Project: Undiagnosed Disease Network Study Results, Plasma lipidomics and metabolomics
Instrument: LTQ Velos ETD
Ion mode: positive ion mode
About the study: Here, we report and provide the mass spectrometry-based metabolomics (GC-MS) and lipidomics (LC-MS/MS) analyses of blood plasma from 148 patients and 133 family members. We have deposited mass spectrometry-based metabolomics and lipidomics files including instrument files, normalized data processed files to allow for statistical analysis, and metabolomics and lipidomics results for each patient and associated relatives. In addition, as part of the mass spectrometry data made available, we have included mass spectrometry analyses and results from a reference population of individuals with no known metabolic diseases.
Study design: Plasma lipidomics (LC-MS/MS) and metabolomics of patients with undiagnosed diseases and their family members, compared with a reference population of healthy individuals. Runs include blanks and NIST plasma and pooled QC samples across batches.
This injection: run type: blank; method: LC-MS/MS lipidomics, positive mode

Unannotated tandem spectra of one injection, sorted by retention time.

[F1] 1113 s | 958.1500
# Peak m/z	abundance [%]
909.1103	100
923.1493	59
835.1002	34
941.1355	23
925.1520	22
851.1441	14
908.1757	12
821.1245	10
940.4934	9
922.1331	7
834.1541	6
833.1285	6
924.4037	5
850.3706	5
939.6486	4
852.7208	3
820.0818	2
848.9565	2

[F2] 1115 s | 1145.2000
# Peak m/z	abundance [%]
1127.8746	100
1060.6813	97
665.2617	88
772.5709	79
1063.1377	76
931.1071	66
942.4876	61
1109.8273	57
757.8357	56
1100.8475	56
874.9341	56
1127.0062	53
682.5246	53
1029.3040	52
991.8524	49
1086.1826	48
812.7557	47
761.5786	43
1055.3939	42
932.6974	40
1034.8531	40
645.3311	37
1023.6055	34
311.1949	34
1117.4729	34
561.7404	33
1084.7639	31
1114.1030	30

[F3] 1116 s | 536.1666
# Peak m/z	abundance [%]
281.0518	100
299.0626	83
415.0379	58
149.0453	53
344.9775	19
341.0191	16
221.0851	14
359.0296	13
147.0662	12
326.9669	11
223.0643	11
167.0558	8
239.0957	5
225.0437	4
503.1096	4
355.0709	3

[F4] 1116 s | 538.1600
# Peak m/z	abundance [%]
283.0489	100
149.0452	97
417.0361	95
281.0517	94
301.0596	85
299.0624	80
282.0523	49
300.0629	42
346.9753	26
151.0418	23
147.0661	21
416.0385	20
343.0159	19
221.0849	18
361.0275	17
328.9639	17
415.0371	16
223.0652	16
150.0441	13
167.0557	12
344.9775	11
341.0185	9
345.9774	8
505.1074	8
360.0302	7
225.0576	7
326.9662	7
222.0852	7

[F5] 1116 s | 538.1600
# Peak m/z	abundance [%]
521.1739	100
505.1469	42
520.3265	22
283.0673	10
281.1165	9
504.1542	6
282.0948	5
521.8221	3
301.0700	3
299.0248	3

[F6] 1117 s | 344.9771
# Peak m/z	abundance [%]
327.2936	100
301.1787	49
287.2388	28
151.1598	27
243.9107	21
328.2293	21
282.2871	19
109.1166	19
203.1510	18
285.2258	17
197.0490	16
235.0620	15
283.3423	13
247.1995	12
155.0583	12
207.1097	12
263.0637	10
153.0193	9
221.2035	9
106.0971	8
251.0994	8
239.2667	8
271.1747	7
128.1520	7
150.1687	7
213.1516	7
299.1427	6
257.1344	6

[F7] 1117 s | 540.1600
# Peak m/z	abundance [%]
283.0490	100
301.0598	90
419.0339	76
149.0453	62
151.0419	48
285.0461	43
303.0567	36
284.0500	36
281.0519	32
302.0605	32
282.0522	28
418.0363	26
417.0351	26
299.0623	24
300.0627	22
150.0443	17
346.9741	17
348.9730	16
223.0803	15
343.0174	15
147.0662	15
363.0236	12
361.0281	11
149.0628	11
345.0153	11
167.0558	11
330.9612	10
225.0594	10

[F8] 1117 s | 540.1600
# Peak m/z	abundance [%]
523.1628	100
507.1540	41
522.2242	30
506.1542	11
283.0813	10
285.0922	5
284.1028	4
301.0978	4
282.0832	4
281.1030	3
523.8043	3

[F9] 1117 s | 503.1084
# Peak m/z	abundance [%]
149.0453	100
281.0519	85
299.0626	69
415.0378	54
344.9775	43
221.0851	26
326.9668	25
147.0661	23
341.0190	21
359.0294	19
167.0558	15
239.0957	9

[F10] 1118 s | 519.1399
# Peak m/z	abundance [%]
281.0516	100
299.0625	87
149.0453	72
344.9772	31
415.0376	27
147.0662	17
341.0191	17
221.0851	16
326.9683	16
359.0291	13
167.0556	9
223.0641	9
225.0430	7
239.0962	4
399.0000	2

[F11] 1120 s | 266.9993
# Peak m/z	abundance [%]
249.2872	100
209.1728	63
123.0939	23
205.0185	23
259.0439	23
169.0536	20
207.1696	20
225.2197	11
211.2325	8
161.1260	8
204.1973	8
255.9802	7
260.0704	7
257.0615	7
206.1130	7
159.1358	7
191.1074	6
179.1073	6
240.9431	6
97.0968	4
203.1708	4
133.1209	3

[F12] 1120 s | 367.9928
# Peak m/z	abundance [%]
350.1796	100
349.3284	32
310.1153	29
345.0510	28
279.2765	24
307.2173	22
280.0746	21
323.2770	21
136.9797	20
138.8284	20
309.2943	19
213.2513	19
324.2163	17
351.2859	17
123.0671	16
238.0395	15
253.1374	15
237.2204	14
236.1923	14
192.9452	13
331.7324	12
265.9998	12
226.2616	12
161.1903	11
340.2849	11
235.1693	10
251.1668	10
157.1791	10
